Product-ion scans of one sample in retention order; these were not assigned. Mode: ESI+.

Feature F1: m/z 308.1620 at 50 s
# Peak m/z,rel. int.
86.0972,0.09
125.0011,0.21
146.0595,0.11
184.0730,1.00
185.0770,0.05

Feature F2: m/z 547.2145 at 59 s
# Peak m/z,rel. int.
146.0623,0.10
188.0704,1.00
189.0724,0.12
205.0976,0.30

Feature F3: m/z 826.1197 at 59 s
# Peak m/z,rel. int.
188.0705,0.24
203.0519,0.26
205.0969,0.14
622.0289,1.00
623.0322,0.14
644.0115,0.10

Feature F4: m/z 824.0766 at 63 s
# Peak m/z,rel. int.
188.0690,0.17
189.0739,0.04
203.0522,1.00
204.0550,0.05
205.0598,0.05
205.0965,0.11
365.1066,0.05
622.0284,0.85
623.0338,0.09
644.0090,0.36
645.0118,0.04

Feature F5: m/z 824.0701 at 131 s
# Peak m/z,rel. int.
200.2383,0.19
203.0523,1.00
204.0548,0.05
644.0092,0.45
645.0109,0.09

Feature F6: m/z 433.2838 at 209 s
# Peak m/z,rel. int.
89.0589,0.31
133.0846,0.61
147.0476,0.62
165.0911,1.00
204.1056,0.40
416.2494,0.59

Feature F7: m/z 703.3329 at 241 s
# Peak m/z,rel. int.
129.1399,0.04
147.0430,0.14
163.0373,0.05
193.0489,0.05
220.0953,0.26
221.0984,0.06
249.1244,0.04
250.1082,0.12
275.1792,0.03
291.1698,0.41
292.1703,0.05
321.1803,0.34
322.1839,0.07
511.2926,0.11
539.2898,0.09
541.3001,0.13
542.3060,0.04
555.2781,0.04
557.2968,0.30
558.3004,0.09
701.3168,0.06
703.3332,1.00

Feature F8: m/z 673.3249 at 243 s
# Peak m/z,rel. int.
129.1373,0.08
147.0434,0.17
163.0411,0.06
204.1025,0.06
219.1107,0.09
220.0973,0.46
221.0997,0.08
275.1727,0.06
291.1704,0.76
292.1722,0.14
365.2630,0.08
437.2097,0.03
509.2769,0.12
510.2776,0.04
511.2917,0.35
512.2916,0.12
513.2968,0.04
527.2876,0.27
528.2933,0.11
673.3224,1.00

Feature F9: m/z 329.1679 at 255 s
# Peak m/z,rel. int.
112.1131,0.05
117.0350,0.05
119.0490,0.17
129.1377,0.05
135.0428,0.12
145.0274,0.06
147.0438,1.00
148.0464,0.05
149.0538,0.04
163.0380,0.53
204.1016,0.27
205.1082,0.04
220.1009,0.15

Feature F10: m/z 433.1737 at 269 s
# Peak m/z,rel. int.
123.0548,0.03
140.1438,0.05
165.0914,0.05
395.4102,0.11
433.1752,1.00

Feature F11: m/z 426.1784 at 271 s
# Peak m/z,rel. int.
112.1111,0.06
117.0329,0.10
129.1396,0.06
135.0433,0.17
145.0292,0.14
163.0382,1.00
164.0398,0.09
220.0959,0.34
221.1010,0.05
291.1691,0.25
292.1705,0.05

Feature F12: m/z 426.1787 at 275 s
# Peak m/z,rel. int.
117.0341,0.05
129.1387,0.07
135.0431,0.15
145.0270,0.13
163.0383,1.00
164.0418,0.12
220.0961,0.41
221.0991,0.05
291.1709,0.22
292.1731,0.06

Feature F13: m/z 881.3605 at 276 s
# Peak m/z,rel. int.
291.1700,0.06
321.1801,0.05
527.2870,0.04
557.2975,0.12
558.3002,0.04
689.3165,0.04
701.3130,0.04
719.3289,1.00
720.3315,0.44
721.3335,0.10
881.3596,0.13

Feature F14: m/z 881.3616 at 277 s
# Peak m/z,rel. int.
291.1700,0.08
321.1807,0.07
527.2866,0.05
557.2974,0.16
558.3018,0.04
689.3165,0.05
701.3162,0.05
719.3278,1.00
720.3318,0.43
721.3336,0.11
881.3612,0.12

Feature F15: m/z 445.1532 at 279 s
# Peak m/z,rel. int.
112.1074,0.05
117.0329,0.15
129.1352,0.05
133.0278,0.10
134.0296,0.05
135.0430,0.12
145.0283,0.15
161.0240,0.14
163.0380,1.00
164.0417,0.14
177.0531,0.11
193.0479,0.16
194.0503,0.10
220.0984,0.22
250.1037,0.10
251.1127,0.05
283.1203,0.05
291.1690,0.10
292.1750,0.08
293.1759,0.05
403.2083,0.11
445.1536,0.06

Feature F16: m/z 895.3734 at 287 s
# Peak m/z,rel. int.
177.0545,0.11
250.1072,0.05
291.1699,0.05
321.1797,0.11
539.2877,0.05
541.3049,0.04
557.2994,0.12
558.2953,0.04
571.3113,0.04
603.2469,0.04
701.3210,0.12
702.3116,0.04
703.3358,0.09
704.3331,0.05
715.3399,0.05
719.3315,0.42
720.3313,0.23
721.3379,0.04
733.3463,1.00
734.3509,0.48
735.3504,0.10
895.3765,0.17

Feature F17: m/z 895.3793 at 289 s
# Peak m/z,rel. int.
163.0366,0.07
177.0520,0.09
250.1060,0.07
291.1740,0.13
321.1839,0.14
541.2990,0.06
557.2990,0.09
571.3113,0.09
603.2465,0.15
603.7499,0.13
604.2657,0.07
606.2609,0.10
701.3192,0.10
703.3345,0.13
704.3257,0.09
719.2612,0.05
719.3274,0.44
720.3360,0.15
733.3449,1.00
734.3448,0.43
735.3520,0.15
895.3829,0.28

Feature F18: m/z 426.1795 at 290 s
# Peak m/z,rel. int.
112.1145,0.08
117.0333,0.11
119.0469,0.15
129.1390,0.11
133.0279,0.18
135.0446,0.17
145.0309,0.11
147.0433,0.58
148.0459,0.07
155.1191,0.05
161.0252,0.11
162.0222,0.04
163.0382,1.00
164.0455,0.05
193.0513,0.30
204.1016,0.09
220.0955,0.38
221.1021,0.05
250.1063,0.12
275.1755,0.08
291.1710,0.16
321.1813,0.10

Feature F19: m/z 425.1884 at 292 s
# Peak m/z,rel. int.
117.0320,0.06
119.0507,0.12
129.1381,0.10
133.0271,0.14
135.0446,0.22
145.0264,0.16
147.0434,0.85
148.0492,0.13
161.0235,0.17
163.0387,1.00
164.0421,0.12
177.0516,0.08
193.0482,0.24
194.0503,0.05
204.1006,0.17
220.0965,0.31
221.0973,0.06
250.1065,0.19
275.1766,0.21
291.1684,0.18
321.1796,0.09
349.2608,0.05

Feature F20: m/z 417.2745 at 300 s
# Peak m/z,rel. int.
106.0290,0.05
123.0548,1.00
124.0560,0.07
147.0441,0.16
417.2756,0.39

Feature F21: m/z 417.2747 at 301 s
# Peak m/z,rel. int.
119.0480,0.06
123.0546,1.00
124.0582,0.12
147.0430,0.31
148.0443,0.05
204.1023,0.06
417.2736,0.31

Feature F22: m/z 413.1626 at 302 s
# Peak m/z,rel. int.
119.0481,0.24
123.0541,0.29
147.0442,1.00
148.0477,0.09
163.0367,0.06
204.1005,0.15
220.0299,0.07
254.0959,0.05
267.1252,0.14
268.0845,0.05
268.1115,0.23
332.1302,0.12
340.1460,0.20
341.1461,0.12
348.0530,0.06
405.1143,0.07
413.1612,0.25

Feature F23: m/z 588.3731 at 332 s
# Peak m/z,rel. int.
127.0407,0.08
132.1004,0.14
143.0555,0.08
147.0409,0.06
184.0528,0.06
210.1106,0.24
212.1305,0.11
230.1382,0.46
248.1443,0.12
258.1339,1.00
259.1369,0.11
276.1428,0.71
277.1461,0.21
277.2126,0.11
504.3266,0.13
505.3347,0.06
534.3333,0.15
552.3539,0.49
553.3591,0.15
570.3647,0.32
571.3611,0.08
588.3712,0.12

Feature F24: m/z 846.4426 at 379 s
# Peak m/z,rel. int.
119.0850,0.44
120.0883,0.05
135.0799,0.17
281.1381,0.17
415.2117,0.51
416.2151,0.15
437.1938,1.00
438.1977,0.10

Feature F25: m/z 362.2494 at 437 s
# Peak m/z,rel. int.
86.0968,0.14
125.0009,0.13
166.1235,0.15
182.1506,0.09
184.0727,1.00
185.0748,0.06
210.1442,0.19
240.1586,0.05

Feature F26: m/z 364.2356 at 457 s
# Peak m/z,rel. int.
86.0969,0.14
124.9979,0.25
184.0723,1.00
185.0663,0.05
203.0510,0.15
284.1868,0.07

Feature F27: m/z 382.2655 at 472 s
# Peak m/z,rel. int.
86.0958,0.06
124.9968,0.16
184.0738,1.00
185.0766,0.07
203.0502,0.20
206.1526,0.15
222.1829,0.05
250.1818,0.15

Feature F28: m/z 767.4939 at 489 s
# Peak m/z,rel. int.
184.0726,1.00
185.0772,0.05
507.4052,0.34
508.4079,0.10
767.4929,0.16

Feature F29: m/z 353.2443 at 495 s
# Peak m/z,rel. int.
86.0948,0.14
98.9846,0.07
124.9996,0.31
184.0732,1.00
185.0769,0.09
266.1738,0.05
284.1853,0.20

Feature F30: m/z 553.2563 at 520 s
# Peak m/z,rel. int.
550.6257,0.08
553.2567,1.00

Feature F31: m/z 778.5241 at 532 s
# Peak m/z,rel. int.
146.9817,0.11
184.0723,1.00
575.5110,0.05
597.4856,0.05
598.4872,0.06
721.4720,0.05
744.5176,0.05

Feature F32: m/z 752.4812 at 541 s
# Peak m/z,rel. int.
146.9811,0.04
184.0726,1.00
569.4206,0.21
570.4252,0.10
693.4098,0.20
694.4048,0.05

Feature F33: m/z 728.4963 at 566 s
# Peak m/z,rel. int.
86.0979,0.06
139.0726,0.06
146.9810,1.00
147.9857,0.05
164.9917,0.06
184.0792,0.09
233.1738,0.06
429.3565,0.06
545.4300,0.74
546.4342,0.24
553.3317,0.07
669.4279,0.57
670.4246,0.19
671.4254,0.08
728.4972,0.68

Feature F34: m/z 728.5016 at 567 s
# Peak m/z,rel. int.
146.9813,1.00
164.9923,0.08
184.0762,0.05
429.3479,0.10
545.4327,0.35
546.4393,0.26
573.4942,0.05
669.4229,0.39
670.4305,0.15
728.4982,0.47

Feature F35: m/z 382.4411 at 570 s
# Peak m/z,rel. int.
184.0748,0.05
382.4406,1.00

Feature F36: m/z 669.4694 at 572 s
# Peak m/z,rel. int.
95.0851,0.04
117.0892,0.09
175.1329,0.04
335.2190,0.05
622.0338,0.08
667.4534,0.31
669.4701,1.00

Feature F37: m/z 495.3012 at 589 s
# Peak m/z,rel. int.
494.5656,1.00
495.2991,0.13
495.5703,0.32

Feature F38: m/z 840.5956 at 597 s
# Peak m/z,rel. int.
108.0847,0.30
117.0911,1.00
157.1173,0.33
166.1303,0.23
175.1313,0.51
184.0726,0.72
233.1745,0.44
389.2579,0.25
409.7678,0.24
438.2896,0.42
438.7878,0.30
447.2871,0.42
467.3077,0.34
496.3294,0.50
525.3480,0.46
554.3709,0.43
577.5249,0.24
583.3936,0.32
679.4662,0.32
737.5033,0.24
795.5481,0.41
838.3077,0.31

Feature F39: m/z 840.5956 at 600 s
# Peak m/z,rel. int.
108.0853,0.82
117.0893,1.00
175.1355,0.83
184.0729,1.00
233.1738,0.61
380.2456,0.51
409.2671,0.71
438.2854,0.90
447.2898,0.51
467.3060,0.96
467.8141,0.51
496.3330,0.94
496.8299,0.48
505.3340,0.51
525.3511,0.54
525.8547,0.48
554.3718,0.44
612.4124,0.57
621.4139,0.53
679.4631,0.51
838.5482,0.43
838.8204,0.41

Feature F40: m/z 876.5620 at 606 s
# Peak m/z,rel. int.
188.0914,0.16
573.4880,1.00
574.4904,0.39
575.4949,0.08
876.5571,0.04

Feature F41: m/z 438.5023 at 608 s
# Peak m/z,rel. int.
438.4343,0.05
438.5031,1.00

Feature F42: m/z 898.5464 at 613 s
# Peak m/z,rel. int.
188.0919,0.05
220.0369,0.06
263.2352,0.04
290.0385,0.13
308.0512,0.08
326.0609,0.52
327.0648,0.04
573.4852,0.05
595.4716,0.05
599.5036,1.00
600.5068,0.33
601.5126,0.04
693.4466,0.06
818.5275,0.05
898.5389,0.25

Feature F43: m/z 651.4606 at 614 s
# Peak m/z,rel. int.
108.0843,0.04
115.0730,0.03
117.0923,0.06
166.1263,0.03
175.1348,0.04
184.0719,0.02
233.1777,0.03
255.1560,0.03
264.2672,0.03
317.2104,0.07
335.2583,0.02
373.2357,0.06
648.1951,0.03
648.4445,0.04
648.4968,0.04
649.4945,0.04
651.4582,1.00

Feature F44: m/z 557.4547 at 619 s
# Peak m/z,rel. int.
302.2472,0.03
320.2613,0.02
557.4537,1.00

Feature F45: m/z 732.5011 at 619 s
# Peak m/z,rel. int.
87.0450,0.12
108.0870,0.12
115.0734,0.11
117.0915,0.32
137.1054,0.16
157.1214,0.10
175.1338,0.34
184.0705,0.09
186.1244,0.10
233.1765,0.23
304.2620,1.00
305.2641,0.10
389.2480,0.11
407.2266,0.09
438.2913,0.17
447.2955,0.12
453.3197,0.15
554.3705,0.09
563.3765,0.10
670.9648,0.09
679.4564,0.10
732.4981,0.57

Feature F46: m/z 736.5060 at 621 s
# Peak m/z,rel. int.
99.0817,0.05
108.0869,0.08
115.0755,0.04
117.0902,0.10
175.1340,0.13
177.1106,0.07
233.1767,0.05
304.2632,1.00
305.2668,0.20
306.2694,0.05
409.2628,0.04
505.3323,0.04
563.3685,0.06
597.4913,0.22
598.4921,0.08
621.4153,0.05
732.4879,0.05
732.7460,0.14
732.9982,0.10
733.2620,0.05
733.5590,0.11
734.5685,0.09

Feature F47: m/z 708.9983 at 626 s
# Peak m/z,rel. int.
115.0751,0.04
117.0889,0.07
166.1267,0.05
175.1301,0.06
184.0726,1.00
185.0754,0.06
203.0520,0.05
233.1737,0.06
706.5179,0.09

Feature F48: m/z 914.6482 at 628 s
# Peak m/z,rel. int.
108.0858,0.07
117.0902,0.05
137.1043,0.06
175.1330,0.06
233.1736,0.08
307.2602,0.09
620.4289,0.26
621.4315,0.17
896.6424,0.07
914.6472,1.00

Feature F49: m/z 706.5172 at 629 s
# Peak m/z,rel. int.
99.0790,0.06
108.0843,0.13
115.0745,0.08
117.0901,0.16
137.1051,0.05
157.1202,0.04
175.1313,0.14
184.0729,1.00
185.0758,0.06
203.0528,0.09
233.1736,0.07
389.2499,0.04
447.2923,0.06
706.5140,0.09

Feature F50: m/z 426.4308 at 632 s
# Peak m/z,rel. int.
137.0945,0.06
149.0952,0.10
163.1109,0.14
164.0816,0.10
165.0909,1.00
166.0951,0.05
175.1110,0.05
177.0905,0.18
191.1066,0.16
205.1220,0.18
219.1376,0.08
408.4212,0.42
409.4226,0.13

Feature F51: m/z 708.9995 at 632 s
# Peak m/z,rel. int.
99.0808,0.05
108.0859,0.12
117.0903,0.18
124.9983,0.05
137.1094,0.06
157.1214,0.07
166.1266,0.06
175.1319,0.18
184.0726,1.00
185.0736,0.08
195.1497,0.04
203.0540,0.04
233.1742,0.07
381.2381,0.04
438.2934,0.06
447.2920,0.04
706.5166,0.07

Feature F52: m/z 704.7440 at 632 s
# Peak m/z,rel. int.
87.0449,0.06
108.0836,0.06
115.0752,0.07
117.0898,0.25
124.9997,0.04
133.0833,0.04
157.1217,0.08
175.1351,0.16
184.0735,1.00
185.0750,0.06
190.9036,0.04
203.0532,0.19
233.1732,0.07
291.2170,0.04
313.1967,0.05
409.2678,0.07
438.2909,0.06
447.2887,0.05
496.3300,0.04
525.8550,0.04

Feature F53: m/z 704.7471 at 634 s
# Peak m/z,rel. int.
87.0457,0.06
99.0808,0.11
108.0845,0.13
115.0750,0.13
117.0901,0.26
137.1053,0.06
157.1233,0.11
166.1293,0.06
175.1323,0.24
184.0729,1.00
185.0751,0.11
203.0543,0.16
215.1458,0.05
233.1751,0.13
380.2474,0.05
410.2533,0.06
438.2850,0.09
447.2926,0.05
467.3108,0.06
496.3177,0.07
584.3848,0.06
701.4615,0.06

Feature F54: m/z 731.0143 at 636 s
# Peak m/z,rel. int.
108.0853,0.09
117.0907,0.15
133.0853,0.07
157.1207,0.11
175.1319,0.16
184.0724,1.00
409.2655,0.11
438.2968,0.07
454.9708,0.07
467.3118,0.11
496.3315,0.11
505.3323,0.10
541.3400,0.07
554.3775,0.08
583.3979,0.07
621.4188,0.07
653.4162,0.08
657.4242,0.07
679.4597,0.07
711.4372,0.07
728.4861,0.08
728.5190,0.12

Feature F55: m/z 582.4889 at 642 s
# Peak m/z,rel. int.
304.2632,1.00
305.2653,0.24
322.2732,0.08

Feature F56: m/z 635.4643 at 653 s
# Peak m/z,rel. int.
99.0798,0.05
108.0817,0.07
115.0760,0.05
117.0907,0.15
137.1049,0.05
166.1327,0.05
175.1346,0.07
203.0495,0.11
336.2624,0.09
447.3028,0.05
505.3351,0.05
622.4221,0.06
635.4633,1.00

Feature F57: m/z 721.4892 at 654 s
# Peak m/z,rel. int.
99.0791,0.12
108.0870,0.14
115.0762,0.10
117.0901,0.21
133.0851,0.10
157.1209,0.12
175.1328,0.20
233.1757,0.12
389.2458,0.13
409.2658,0.12
429.2788,0.10
431.2725,0.10
467.3057,0.16
490.3117,0.13
490.8091,0.13
496.3264,0.17
525.3536,0.10
525.8524,0.11
548.3571,0.10
612.4109,0.14
679.4561,0.14
721.4858,1.00

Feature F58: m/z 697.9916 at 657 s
# Peak m/z,rel. int.
99.0787,0.39
108.0848,0.41
115.0733,0.50
117.0910,1.00
157.1225,0.70
175.1326,0.83
186.1229,0.46
195.1491,0.42
203.0526,0.36
233.1744,0.72
365.1057,0.40
389.2527,0.43
409.2649,0.42
438.2871,0.37
447.2863,0.41
467.3056,0.54
525.3505,0.35
562.3774,0.34
583.3895,0.38
583.8972,0.34
599.4969,0.34
679.4603,0.35

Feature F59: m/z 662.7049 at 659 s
# Peak m/z,rel. int.
115.0759,0.08
117.0912,0.07
175.1349,0.09
233.1732,0.06
380.2455,0.06
389.2461,0.05
391.9143,0.07
402.2614,0.06
409.2672,0.09
438.2833,0.09
447.2890,0.10
460.8030,0.08
467.3107,0.08
467.8106,0.07
518.3415,0.10
525.3500,0.08
525.8505,0.10
547.3726,0.08
583.3888,0.08
583.8867,0.07
641.4396,0.06
662.6988,1.00

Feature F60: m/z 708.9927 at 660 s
# Peak m/z,rel. int.
117.0893,0.41
157.1035,0.23
175.1328,0.50
184.0720,1.00
186.1247,0.24
233.1751,0.28
380.2461,0.23
409.2625,0.23
438.2842,0.26
439.2836,0.21
447.2910,0.28
467.3125,0.30
496.3331,0.28
496.8361,0.21
505.3351,0.25
525.3465,0.25
554.3643,0.38
555.3633,0.21
583.3953,0.20
612.4201,0.24
613.4151,0.20
641.9296,0.23

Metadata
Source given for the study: food metagenome
Instrument: maXis
Preparation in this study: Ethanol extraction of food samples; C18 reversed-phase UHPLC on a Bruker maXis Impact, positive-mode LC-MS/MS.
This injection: food group: Pine_nuts_Pignolias; material: pine nuts from club med salad; extract: ethanol; method: C18 RP-UHPLC, positive mode, maXis Impact
Dataset: GFOP - Food - Plate15 grain
Tags: Global FoodOmics, GFOP, food, grain, metabolome, microbiome
